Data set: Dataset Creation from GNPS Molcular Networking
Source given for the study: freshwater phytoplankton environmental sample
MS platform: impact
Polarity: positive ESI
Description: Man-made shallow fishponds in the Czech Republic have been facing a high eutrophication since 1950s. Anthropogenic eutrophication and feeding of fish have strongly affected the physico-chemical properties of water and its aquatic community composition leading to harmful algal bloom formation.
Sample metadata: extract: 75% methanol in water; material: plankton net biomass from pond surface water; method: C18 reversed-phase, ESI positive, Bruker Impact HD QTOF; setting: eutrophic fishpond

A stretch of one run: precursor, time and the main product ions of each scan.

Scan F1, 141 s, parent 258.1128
258.110; 72
184.073; 224
171.063; 67
125.000; 289
105.110; 62
104.107; 1000

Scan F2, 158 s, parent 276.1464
244.075; 106
202.099; 45
201.089; 131
200.085; 1000
185.062; 71
141.012; 213
132.102; 49
130.049; 43

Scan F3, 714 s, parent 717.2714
639.309; 302
638.314; 276
637.312; 1000
621.302; 137
620.304; 177
619.297; 571
577.275; 64
309.207; 55
308.208; 430
266.187; 95
141.113; 66
140.107; 325

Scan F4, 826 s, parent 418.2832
418.280; 1000
401.137; 15
369.108; 102
342.115; 15
341.113; 65
331.128; 18
310.092; 24
309.088; 154
281.092; 19
236.149; 19
137.046; 16

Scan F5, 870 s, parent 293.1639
293.163; 161
138.049; 50
137.046; 1000

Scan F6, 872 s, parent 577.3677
577.365; 48
280.137; 105
279.134; 623
184.073; 41
143.162; 80
142.160; 1000

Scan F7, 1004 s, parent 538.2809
538.278; 311
520.268; 44
506.253; 55
185.077; 58
184.073; 1000
105.111; 43
104.107; 770

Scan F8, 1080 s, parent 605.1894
460.130; 80
459.134; 186
458.132; 1000
311.063; 51
226.064; 389
206.064; 58
184.073; 582
140.053; 51
104.106; 236

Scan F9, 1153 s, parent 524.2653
432.186; 45
431.185; 157
352.220; 137
351.216; 593
320.221; 70
278.182; 149
277.180; 1000
249.185; 90
231.175; 46
184.074; 123
137.059; 88
104.106; 67

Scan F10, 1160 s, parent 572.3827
572.380; 1000
556.302; 8
541.357; 21
540.354; 81
305.211; 9
236.150; 9
184.074; 113
104.107; 57

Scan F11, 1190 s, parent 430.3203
430.317; 1000
137.046; 185
91.055; 31

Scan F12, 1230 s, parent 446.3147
444.332; 1000
367.267; 46
352.219; 68
351.217; 308
278.182; 78
277.180; 562
249.186; 86
236.148; 42
137.059; 67

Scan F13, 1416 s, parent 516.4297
516.426; 214
514.411; 89
458.350; 75
457.231; 61
431.277; 43
311.259; 56
184.074; 1000
146.982; 97
104.107; 280

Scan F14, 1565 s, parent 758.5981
758.594; 1000
184.073; 238

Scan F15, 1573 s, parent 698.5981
698.608; 1000
696.615; 365
696.498; 48
614.308; 25
466.319; 30
429.089; 23
371.105; 26
359.028; 26
355.070; 107
339.284; 28
299.060; 34
281.053; 27
255.232; 84
223.064; 36
184.073; 40
177.112; 44
133.086; 96
89.059; 30

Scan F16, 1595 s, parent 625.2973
625.294; 205
623.288; 1000
607.284; 155
606.279; 685
605.277; 830
592.262; 44
591.260; 59
574.256; 127
573.251; 160
564.274; 53
547.261; 101
546.259; 472
545.255; 662

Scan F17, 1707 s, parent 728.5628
728.556; 48
548.538; 114
530.527; 43
226.216; 115
209.209; 151
208.206; 1000
196.205; 83
184.073; 340
104.107; 83

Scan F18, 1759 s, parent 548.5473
236.236; 51
226.217; 168
209.210; 138
208.207; 1000
196.206; 114

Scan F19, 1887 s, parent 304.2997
304.301; 1000
213.241; 52
212.238; 345
91.054; 326

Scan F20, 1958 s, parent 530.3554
437.206; 124
314.278; 245
313.275; 1000
198.976; 142
155.010; 53
114.092; 76
